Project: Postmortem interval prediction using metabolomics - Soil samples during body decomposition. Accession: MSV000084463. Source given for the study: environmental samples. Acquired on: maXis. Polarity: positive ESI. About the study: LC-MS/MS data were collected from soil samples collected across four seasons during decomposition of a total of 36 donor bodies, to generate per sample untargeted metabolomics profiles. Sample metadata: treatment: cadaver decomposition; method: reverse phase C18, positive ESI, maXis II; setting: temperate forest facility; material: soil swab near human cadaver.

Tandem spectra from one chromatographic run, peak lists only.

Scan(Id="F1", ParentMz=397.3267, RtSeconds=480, data=[(97.1048, 113), (99.0831, 88), (125.1352, 156), (151.1136, 106), (159.1140, 92), (177.1298, 135), (184.1303, 125), (199.1587, 106), (213.1497, 85), (257.1863, 111), (284.3299, 92), (293.1866, 75), (301.2917, 77), (377.3076, 83), (395.2567, 98), (395.3184, 275), (395.3636, 256), (397.3322, 999)])

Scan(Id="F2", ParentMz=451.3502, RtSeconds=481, data=[(135.1208, 121), (175.1479, 100), (177.1533, 123), (187.1467, 279), (189.1665, 108), (201.1642, 317), (202.1733, 125), (203.1565, 144), (203.1793, 188), (217.1927, 96), (231.2002, 88), (261.1763, 113), (262.1854, 121), (391.3019, 131), (391.3382, 198), (435.3619, 89), (449.3357, 212), (451.3472, 999)])

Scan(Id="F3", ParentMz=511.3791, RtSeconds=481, data=[(95.0855, 434), (175.1444, 539), (176.1518, 571), (177.1683, 415), (187.1488, 836), (189.1642, 447), (191.1790, 676), (201.1611, 810), (203.1762, 741), (204.1734, 349), (215.1743, 438), (249.1900, 356), (263.1902, 555), (451.3145, 336), (451.3551, 999), (452.3612, 473), (453.3760, 754), (509.3805, 581)])

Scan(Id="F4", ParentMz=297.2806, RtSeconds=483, data=[(97.1053, 999), (102.0736, 906), (111.0786, 684), (171.1412, 796), (183.1594, 684), (191.1767, 906), (193.1935, 592), (199.1683, 740), (206.1968, 870), (239.2342, 777), (253.1556, 666), (264.1065, 351), (279.2790, 980), (280.2728, 537), (294.0190, 518), (295.2388, 611)])

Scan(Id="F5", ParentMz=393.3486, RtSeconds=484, data=[(95.0836, 954), (151.1489, 589), (157.0990, 820), (173.1388, 596), (175.1006, 537), (197.1422, 567), (199.1477, 612), (212.1390, 388), (231.1255, 425), (233.1968, 634), (255.1797, 403), (256.2845, 522), (275.2699, 388), (295.1544, 529), (314.3119, 388), (317.2305, 462), (391.3402, 470), (393.3442, 999)])

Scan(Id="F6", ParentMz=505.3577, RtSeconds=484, data=[(123.1216, 811), (163.1247, 576), (199.1137, 529), (205.0648, 658), (223.1788, 717), (253.2123, 787), (309.1889, 658), (333.2061, 635), (335.2099, 705), (337.0711, 999), (360.3125, 858), (446.2330, 517), (465.3241, 541), (481.3310, 729), (489.3889, 729), (490.3410, 552), (503.3137, 835), (503.3741, 893)])

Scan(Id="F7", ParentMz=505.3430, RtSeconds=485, data=[(149.0497, 49), (162.0806, 43), (189.1281, 53), (227.1785, 54), (249.1503, 52), (300.2780, 59), (444.1960, 65), (461.3345, 47), (463.3601, 156), (465.3143, 105), (467.3693, 125), (470.3727, 44), (481.3626, 61), (482.3676, 68), (503.2689, 68), (503.3465, 171), (503.3890, 106), (505.3473, 999)])

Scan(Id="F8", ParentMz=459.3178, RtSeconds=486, data=[(147.0831, 121), (171.0572, 105), (175.1541, 94), (179.1010, 89), (201.1669, 92), (217.0361, 89), (221.1574, 103), (247.2016, 96), (267.2124, 96), (375.2024, 92), (429.2588, 92), (439.3456, 176), (440.3644, 359), (441.3667, 181), (457.2930, 133), (457.3281, 247), (457.3615, 340), (459.3232, 999)])

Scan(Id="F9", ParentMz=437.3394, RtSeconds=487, data=[(135.1198, 607), (153.1256, 683), (184.1501, 379), (186.1408, 569), (197.1077, 822), (232.1278, 430), (235.1279, 645), (235.1591, 733), (239.1706, 443), (253.1763, 493), (255.2074, 872), (293.1959, 443), (305.2374, 708), (366.2381, 582), (395.2906, 518), (419.3602, 531), (435.2942, 885), (435.3236, 999)])

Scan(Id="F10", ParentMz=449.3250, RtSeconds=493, data=[(151.0797, 55), (161.1274, 82), (163.0973, 71), (191.1384, 66), (199.1313, 28), (221.2092, 47), (222.2183, 75), (368.2638, 47), (397.3430, 43), (428.3627, 73), (429.3739, 56), (431.3397, 34), (435.2820, 43), (446.2346, 55), (447.2442, 42), (447.3181, 157), (447.3750, 58), (449.3212, 999)])

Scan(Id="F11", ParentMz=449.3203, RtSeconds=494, data=[(86.0518, 148), (93.0715, 196), (113.0598, 116), (175.1441, 139), (182.1947, 167), (187.1136, 119), (196.0715, 125), (251.1603, 139), (327.2649, 122), (360.1312, 145), (371.3232, 133), (406.2702, 119), (415.3114, 170), (429.3364, 145), (430.3699, 131), (447.2259, 369), (447.3150, 185), (449.3265, 999)])

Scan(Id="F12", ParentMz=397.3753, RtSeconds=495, data=[(85.1037, 261), (119.0901, 158), (135.1205, 218), (147.1167, 185), (151.1529, 250), (161.1269, 340), (174.1336, 158), (219.1921, 234), (221.2222, 201), (229.2067, 185), (233.2261, 161), (244.2153, 150), (257.2151, 191), (323.2056, 193), (328.2984, 161), (339.2490, 161), (354.1750, 174), (397.3792, 999)])

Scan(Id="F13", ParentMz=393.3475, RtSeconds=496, data=[(83.0911, 237), (97.0988, 197), (98.1079, 279), (109.0954, 282), (133.0932, 332), (157.0964, 495), (159.1184, 287), (173.1360, 188), (199.1464, 205), (215.1795, 246), (227.1593, 217), (239.1689, 295), (253.1899, 270), (267.1860, 209), (285.2585, 197), (377.3119, 205), (391.3197, 225), (393.3482, 999)])

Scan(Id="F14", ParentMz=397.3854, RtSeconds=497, data=[(105.0685, 281), (107.0900, 214), (123.1176, 214), (135.1089, 214), (149.1259, 353), (161.1367, 382), (163.1453, 243), (202.1557, 214), (228.1844, 239), (229.1949, 357), (273.2442, 273), (299.2657, 218), (339.3156, 239), (354.2395, 231), (379.7421, 214), (395.3347, 432), (395.3522, 458), (397.3799, 999)])

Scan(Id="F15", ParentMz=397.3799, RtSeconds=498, data=[(91.0560, 256), (99.1203, 308), (107.0869, 227), (123.1234, 360), (133.1050, 350), (158.0794, 260), (175.1443, 402), (178.1581, 279), (187.1002, 265), (223.1866, 237), (233.2193, 260), (257.2285, 227), (275.2601, 232), (301.2450, 284), (316.3096, 308), (381.2426, 294), (395.3544, 597), (397.3824, 999)])

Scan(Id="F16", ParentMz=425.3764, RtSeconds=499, data=[(95.0839, 201), (109.1003, 186), (121.1058, 219), (180.9914, 233), (187.1406, 168), (191.1848, 277), (203.1742, 181), (205.1606, 223), (205.1877, 201), (217.1955, 304), (231.2060, 259), (245.2227, 194), (269.2284, 268), (285.2387, 159), (286.2662, 224), (329.2835, 232), (423.3550, 999), (425.3768, 262)])

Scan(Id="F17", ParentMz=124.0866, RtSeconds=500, data=[(123.0918, 101), (124.0852, 999), (124.1137, 23)])

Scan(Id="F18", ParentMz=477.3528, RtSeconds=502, data=[(135.1172, 40), (143.1082, 59), (182.0582, 40), (209.1183, 80), (270.2166, 28), (297.0209, 38), (343.2423, 49), (394.2511, 34), (439.2942, 42), (459.3210, 38), (462.3096, 61), (474.3195, 34), (477.3555, 999)])

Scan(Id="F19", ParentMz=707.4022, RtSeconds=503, data=[(297.0141, 31), (309.2206, 27), (320.2450, 26), (337.1007, 172), (338.1120, 60), (365.1175, 33), (366.1426, 31), (433.2297, 28), (505.2761, 63), (577.2610, 50), (578.2835, 26), (633.3231, 38), (651.3037, 68), (652.3302, 30), (653.3461, 27), (705.4228, 32), (705.4772, 41), (707.3980, 999)])

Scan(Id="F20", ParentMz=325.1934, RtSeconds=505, data=[(97.1042, 824), (125.1303, 789), (139.1184, 999), (199.1423, 982), (199.2009, 263), (287.1189, 806), (323.1677, 719)])

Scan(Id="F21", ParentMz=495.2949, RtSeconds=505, data=[(124.0882, 694), (140.0846, 813), (169.1222, 915), (194.1075, 661), (209.1128, 982), (211.0641, 999), (221.1494, 813), (234.2313, 847), (240.1538, 711), (258.1253, 999), (317.2040, 610), (354.2362, 610), (433.3282, 762), (453.3636, 610), (455.3710, 593), (480.3399, 677), (493.3599, 745), (493.3987, 694)])

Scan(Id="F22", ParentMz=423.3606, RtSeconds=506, data=[(163.1468, 234), (177.1273, 206), (179.1782, 157), (180.9908, 404), (201.1597, 314), (203.1772, 172), (205.1973, 258), (231.1993, 150), (245.1925, 150), (245.2181, 241), (259.2329, 157), (327.2633, 599), (328.2711, 232), (339.2714, 204), (367.1627, 172), (367.1959, 148), (421.2319, 172), (423.3563, 999)])

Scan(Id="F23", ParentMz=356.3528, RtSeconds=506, data=[(86.0660, 290), (93.0673, 300), (97.1045, 999), (128.1050, 207), (143.0963, 335), (170.1602, 192), (182.1609, 182), (249.2055, 207), (261.2286, 157), (296.3323, 241), (338.2143, 339), (338.3524, 374), (354.3101, 148)])

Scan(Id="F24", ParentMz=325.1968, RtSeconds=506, data=[(112.1207, 92), (173.9936, 82), (213.1582, 64), (219.1737, 109), (269.2433, 84), (283.1833, 97), (306.1668, 75), (323.1522, 71), (323.2552, 103), (325.1969, 999)])

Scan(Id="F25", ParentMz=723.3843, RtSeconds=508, data=[(327.0702, 40), (337.1047, 58), (365.1577, 40), (421.2071, 37), (421.2398, 39), (521.2605, 42), (522.2840, 39), (555.1908, 53), (621.2976, 29), (667.3229, 106), (668.3475, 40), (669.3293, 45), (685.4744, 32), (686.4569, 31), (720.4228, 34), (721.2452, 30), (721.4039, 70), (723.3912, 999)])

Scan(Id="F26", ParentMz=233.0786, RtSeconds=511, data=[(232.9476, 54), (233.0266, 136), (233.0788, 999), (233.2484, 23)])

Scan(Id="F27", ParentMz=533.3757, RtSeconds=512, data=[(109.0659, 432), (157.1224, 432), (210.1091, 319), (231.1199, 337), (245.1337, 307), (247.0984, 331), (248.0919, 361), (255.2169, 396), (272.2621, 296), (275.1345, 248), (275.1828, 260), (279.2269, 260), (322.0916, 254), (447.2579, 266), (530.3827, 331), (531.3293, 384), (531.3636, 455), (531.3962, 999)])

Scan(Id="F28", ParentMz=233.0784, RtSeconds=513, data=[(177.8776, 56), (178.1153, 42), (233.0793, 999)])

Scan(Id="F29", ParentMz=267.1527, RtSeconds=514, data=[(207.1440, 209), (209.0716, 142), (221.1132, 71), (249.1458, 218), (267.1495, 999)])

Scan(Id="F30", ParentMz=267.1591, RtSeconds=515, data=[(111.0772, 311), (127.1090, 216), (177.1005, 54), (181.0713, 158), (203.1031, 216), (249.1579, 228), (267.1615, 999)])

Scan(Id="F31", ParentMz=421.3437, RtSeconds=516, data=[(113.0627, 267), (165.1303, 153), (175.1482, 188), (180.9780, 336), (180.9940, 391), (185.1385, 209), (203.1538, 177), (207.1653, 267), (227.1992, 151), (237.0610, 206), (239.1856, 188), (243.1765, 172), (250.1736, 233), (293.1140, 275), (312.1338, 174), (373.3261, 148), (419.3316, 222), (421.3402, 999)])

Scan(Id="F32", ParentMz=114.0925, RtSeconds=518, data=[(113.0327, 177), (114.0715, 174), (114.0911, 999)])

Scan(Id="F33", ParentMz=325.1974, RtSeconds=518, data=[(102.0877, 42), (130.1174, 32), (140.9371, 68), (205.1160, 44), (229.1537, 49), (267.1223, 47), (269.1445, 66), (280.2245, 63), (306.2164, 63), (307.1985, 19), (308.1309, 13), (309.1480, 22), (323.1977, 37), (323.3199, 55), (325.1964, 999)])

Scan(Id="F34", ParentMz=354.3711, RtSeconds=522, data=[(93.0783, 12), (135.1178, 37), (142.1268, 39), (281.2315, 28), (284.2959, 86), (310.3446, 51), (313.2821, 62), (317.3154, 49), (320.2848, 24), (352.3672, 57), (354.3714, 999)])

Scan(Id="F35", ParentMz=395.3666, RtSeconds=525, data=[(91.0582, 213), (95.0903, 169), (97.0751, 196), (97.1059, 186), (111.0889, 161), (145.0987, 156), (159.1117, 181), (161.1285, 245), (163.1482, 283), (187.1043, 171), (238.1649, 196), (255.2153, 149), (275.2623, 161), (283.2020, 149), (377.3160, 322), (393.2381, 149), (393.3390, 397), (395.3671, 999)])

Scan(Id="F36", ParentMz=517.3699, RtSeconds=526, data=[(91.0589, 54), (137.1315, 74), (193.1214, 74), (195.1368, 85), (207.1924, 72), (209.0857, 75), (212.1294, 58), (233.1131, 999), (234.1168, 515), (235.1298, 297), (236.1299, 53), (261.1300, 99), (291.1781, 72), (392.1662, 61), (441.3649, 101), (481.3513, 94), (514.4152, 82), (515.3686, 80)])

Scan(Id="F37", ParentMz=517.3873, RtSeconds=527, data=[(113.0608, 44), (196.1406, 54), (197.1046, 51), (211.1288, 52), (233.1100, 999), (234.0814, 67), (234.1178, 112), (235.0598, 71), (235.1329, 167), (236.1177, 44), (236.1390, 49), (237.9514, 46), (251.1283, 46), (267.1678, 77), (333.2665, 46), (441.3531, 66), (498.3683, 42), (515.3363, 80)])

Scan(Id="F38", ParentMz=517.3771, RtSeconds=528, data=[(125.0809, 110), (159.1166, 114), (163.0717, 139), (191.0867, 90), (195.1437, 161), (217.1219, 168), (230.1844, 151), (233.0738, 104), (233.1142, 999), (234.1212, 149), (235.1342, 262), (251.1408, 110), (348.3058, 106), (385.2408, 88), (406.1333, 114), (441.3690, 163), (459.3781, 129), (515.3516, 157)])

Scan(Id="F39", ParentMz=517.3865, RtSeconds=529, data=[(97.1035, 133), (98.0737, 93), (180.1130, 135), (187.1228, 99), (191.1035, 89), (195.1096, 107), (218.1266, 107), (231.0591, 159), (231.1807, 119), (233.1128, 648), (234.1252, 258), (235.1256, 141), (240.2221, 113), (253.2229, 85), (261.1217, 180), (285.9971, 97), (497.4386, 119), (517.3854, 999)])

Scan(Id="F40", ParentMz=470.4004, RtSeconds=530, data=[(135.0774, 84), (163.1486, 102), (195.1354, 86), (199.1486, 88), (215.1410, 103), (315.3022, 80), (357.3216, 76), (360.2759, 81), (411.2988, 78), (411.3354, 169), (412.3434, 103), (412.3687, 109), (429.3729, 999), (430.3467, 119), (430.3798, 192), (431.3885, 77), (447.3685, 182), (448.3730, 94)])

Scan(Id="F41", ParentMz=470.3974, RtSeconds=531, data=[(161.0476, 123), (161.0876, 147), (161.1346, 133), (175.0696, 119), (195.1450, 119), (229.8474, 143), (285.2411, 127), (287.2165, 113), (333.2973, 175), (354.3071, 141), (393.3487, 117), (411.3550, 177), (429.2791, 123), (429.3687, 999), (430.3782, 641), (431.3798, 169), (447.3376, 115), (447.3944, 119)])

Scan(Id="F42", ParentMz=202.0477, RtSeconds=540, data=[(142.0914, 115), (154.0475, 124), (162.0592, 41), (202.0486, 999)])

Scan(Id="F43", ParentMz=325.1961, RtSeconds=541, data=[(90.9690, 118), (111.0746, 148), (167.1070, 116), (185.0363, 79), (268.1610, 121), (287.1508, 114), (323.1396, 95), (325.1940, 999)])

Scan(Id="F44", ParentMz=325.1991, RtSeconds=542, data=[(156.9848, 98), (207.1345, 76), (213.0457, 94), (231.1178, 105), (268.1335, 65), (306.2052, 120), (325.1983, 999)])

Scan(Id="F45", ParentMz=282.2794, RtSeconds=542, data=[(97.0841, 229), (98.9891, 308), (128.1117, 189), (189.0163, 85), (238.2105, 278), (245.2266, 144), (246.7226, 273), (247.1059, 199), (247.2416, 154), (265.2360, 234), (280.2633, 55), (282.2777, 999)])

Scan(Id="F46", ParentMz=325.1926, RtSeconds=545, data=[(163.1084, 161), (192.8709, 172), (231.1538, 54), (305.1828, 164), (306.2118, 134), (307.1934, 95), (323.1778, 104), (323.2226, 202), (323.2946, 158), (325.1967, 999)])

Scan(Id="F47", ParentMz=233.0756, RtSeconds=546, data=[(232.2017, 78), (232.9619, 103), (233.0165, 106), (233.0813, 999), (233.1656, 51), (233.2430, 59)])

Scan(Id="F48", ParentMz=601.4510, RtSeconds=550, data=[(157.1067, 55), (161.1231, 44), (209.1379, 56), (255.1642, 45), (257.1859, 47), (267.1736, 58), (291.2214, 43), (297.1651, 47), (315.1571, 56), (317.1736, 561), (318.1678, 212), (319.1806, 89), (411.3593, 999), (412.3673, 290), (413.3355, 47), (413.3840, 70), (599.3956, 123), (599.4321, 83)])

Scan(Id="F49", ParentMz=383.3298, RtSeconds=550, data=[(136.0498, 133), (149.1399, 125), (159.1125, 174), (161.1239, 85), (163.1470, 103), (173.0436, 85), (175.1169, 103), (176.1216, 81), (213.1578, 109), (223.1155, 123), (229.1846, 160), (247.2370, 133), (248.2396, 83), (268.2644, 101), (367.1106, 77), (367.2007, 142), (381.3218, 79), (383.3271, 999)])

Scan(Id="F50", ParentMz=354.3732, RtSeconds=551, data=[(168.1404, 52), (195.1356, 52), (207.1438, 38), (253.1401, 28), (256.2641, 60), (277.1739, 51), (317.1566, 43), (335.1815, 32), (352.3535, 17), (354.3712, 999)])

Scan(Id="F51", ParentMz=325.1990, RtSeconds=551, data=[(161.0990, 129), (175.0585, 144), (175.1452, 102), (307.1746, 72), (323.1572, 252), (323.1791, 153), (325.1968, 999)])

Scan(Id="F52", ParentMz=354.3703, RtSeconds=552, data=[(97.1039, 63), (102.0900, 72), (153.0903, 60), (153.1552, 66), (189.1564, 67), (214.2166, 57), (230.1080, 28), (240.1472, 73), (256.1467, 27), (268.1424, 73), (275.2836, 57), (283.1758, 69), (310.9128, 24), (318.2502, 51), (352.1382, 69), (352.3542, 64), (354.3724, 999)])

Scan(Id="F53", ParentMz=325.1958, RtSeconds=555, data=[(161.1373, 149), (267.1132, 135), (325.1955, 999)])

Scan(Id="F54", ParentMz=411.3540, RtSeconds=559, data=[(95.0495, 192), (97.0974, 147), (121.0677, 280), (121.1046, 266), (123.1185, 266), (135.1017, 166), (148.0596, 177), (151.1409, 266), (173.0771, 210), (175.1523, 288), (191.1423, 170), (216.1173, 206), (280.2112, 188), (295.2957, 214), (311.2216, 177), (409.2800, 210), (409.3188, 439), (409.3549, 999)])

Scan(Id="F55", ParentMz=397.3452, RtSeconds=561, data=[(91.0523, 403), (97.0579, 457), (97.0933, 472), (111.0850, 387), (111.1221, 535), (131.0845, 627), (147.1125, 635), (163.1434, 496), (185.1272, 410), (199.1482, 465), (215.1021, 387), (229.1637, 457), (271.2417, 442), (300.2830, 457), (328.2732, 418), (329.2941, 442), (337.0924, 999), (395.3550, 914)])

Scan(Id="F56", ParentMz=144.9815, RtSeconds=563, data=[(103.9551, 170), (121.9626, 472), (144.9786, 999)])

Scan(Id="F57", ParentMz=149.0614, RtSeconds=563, data=[(105.0224, 999), (132.0437, 832)])

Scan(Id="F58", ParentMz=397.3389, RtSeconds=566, data=[(95.0862, 77), (97.0511, 56), (122.1044, 56), (135.1019, 68), (139.1541, 115), (145.0920, 86), (147.1131, 70), (159.1058, 97), (174.1550, 56), (187.1488, 88), (226.1592, 64), (241.1811, 146), (251.2019, 66), (298.2463, 62), (337.0880, 52), (338.0991, 53), (395.3624, 353), (397.3429, 999)])

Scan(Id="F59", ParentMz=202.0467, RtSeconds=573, data=[(187.1087, 194), (202.0500, 999)])

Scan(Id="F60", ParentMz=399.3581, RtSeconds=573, data=[(81.0748, 139), (97.0639, 113), (97.1033, 149), (109.0331, 135), (109.0668, 164), (127.1484, 107), (137.1298, 100), (163.1186, 141), (189.1195, 107), (193.1986, 102), (213.1561, 98), (233.2428, 130), (259.2059, 143), (273.2237, 120), (355.1967, 122), (361.2123, 160), (383.3634, 105), (399.3578, 999)])

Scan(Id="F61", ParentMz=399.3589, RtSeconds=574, data=[(93.0742, 70), (97.0648, 55), (109.1023, 51), (125.1366, 59), (133.1044, 47), (161.1124, 69), (175.1158, 48), (185.1441, 51), (187.1506, 52), (191.1762, 66), (207.2105, 78), (273.1869, 67), (283.2537, 50), (290.2780, 48), (303.2915, 69), (396.3787, 55), (397.3574, 98), (399.3586, 999)])

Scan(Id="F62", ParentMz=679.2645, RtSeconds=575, data=[(141.0927, 40), (159.1241, 43), (165.0653, 59), (191.0922, 48), (269.2216, 46), (337.0666, 111), (337.1047, 350), (338.0853, 46), (338.1116, 82), (364.9682, 52), (365.0537, 49), (365.1369, 999), (366.1327, 213), (367.1483, 64), (429.2711, 40), (522.5477, 40), (660.5720, 47), (677.5087, 45)])

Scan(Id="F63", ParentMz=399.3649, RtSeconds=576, data=[(99.0355, 999), (108.0868, 738), (111.1103, 348), (123.1133, 500), (177.1236, 532), (185.1172, 521), (200.1552, 445), (245.1602, 619), (260.1861, 554), (270.1738, 119), (271.2437, 825), (289.2934, 500), (301.2762, 565), (337.1164, 337), (396.0099, 271)])

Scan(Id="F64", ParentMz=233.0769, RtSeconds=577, data=[(174.1458, 93), (190.8208, 48), (202.0408, 24), (233.0798, 999)])

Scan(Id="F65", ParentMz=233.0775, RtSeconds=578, data=[(188.0832, 369), (192.0657, 999), (215.0869, 977)])

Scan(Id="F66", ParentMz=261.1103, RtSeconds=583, data=[(212.0038, 87), (218.1187, 34), (225.1386, 51), (259.1109, 108), (261.1088, 999)])

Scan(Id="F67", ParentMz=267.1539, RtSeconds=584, data=[(191.0943, 254), (231.1420, 508), (236.0943, 999)])

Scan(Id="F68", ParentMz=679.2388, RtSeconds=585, data=[(180.0979, 26), (219.2082, 38), (243.0902, 30), (283.2328, 29), (291.1114, 41), (337.1035, 492), (338.0513, 34), (338.0912, 59), (338.1141, 105), (339.1243, 30), (365.1327, 999), (366.0700, 55), (366.1336, 228), (367.1319, 73), (635.4325, 43), (675.4922, 31), (675.5183, 31), (676.5037, 32)])

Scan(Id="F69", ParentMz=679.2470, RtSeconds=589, data=[(81.0675, 22), (177.1328, 24), (233.1908, 21), (247.2531, 25), (327.2858, 24), (337.0477, 21), (337.0982, 455), (338.0534, 24), (338.1078, 98), (338.2744, 24), (354.0162, 24), (365.0829, 127), (365.1354, 999), (366.1394, 159), (367.1366, 23), (391.2849, 25), (654.3875, 22), (658.4122, 22)])

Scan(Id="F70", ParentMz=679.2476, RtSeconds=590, data=[(151.1329, 33), (163.0702, 28), (174.9212, 29), (176.1124, 31), (231.0397, 30), (291.1843, 34), (335.0997, 29), (335.1891, 27), (337.1013, 637), (338.1038, 123), (365.0133, 47), (365.1334, 999), (366.0659, 31), (366.1423, 289), (367.1587, 36), (677.3852, 26), (677.5122, 37), (677.5494, 26)])

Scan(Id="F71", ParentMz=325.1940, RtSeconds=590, data=[(185.1649, 866), (269.1025, 716), (273.1972, 566), (279.8866, 999), (323.1970, 550), (323.2382, 649)])

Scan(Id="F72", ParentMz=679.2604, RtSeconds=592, data=[(132.1052, 16), (191.1795, 18), (235.1738, 21), (253.0548, 16), (337.1056, 364), (337.8154, 15), (338.0992, 87), (341.2595, 19), (361.1543, 16), (363.2516, 23), (364.9421, 15), (365.0513, 32), (365.1363, 999), (366.1434, 186), (367.1025, 27), (367.1385, 40), (396.0884, 16), (677.5098, 21)])

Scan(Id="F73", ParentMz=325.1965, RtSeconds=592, data=[(175.0305, 80), (245.0330, 84), (269.0945, 68), (269.1352, 150), (274.1609, 31), (325.1980, 999)])

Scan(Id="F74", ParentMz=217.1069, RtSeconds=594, data=[(216.0687, 143), (217.1043, 999)])
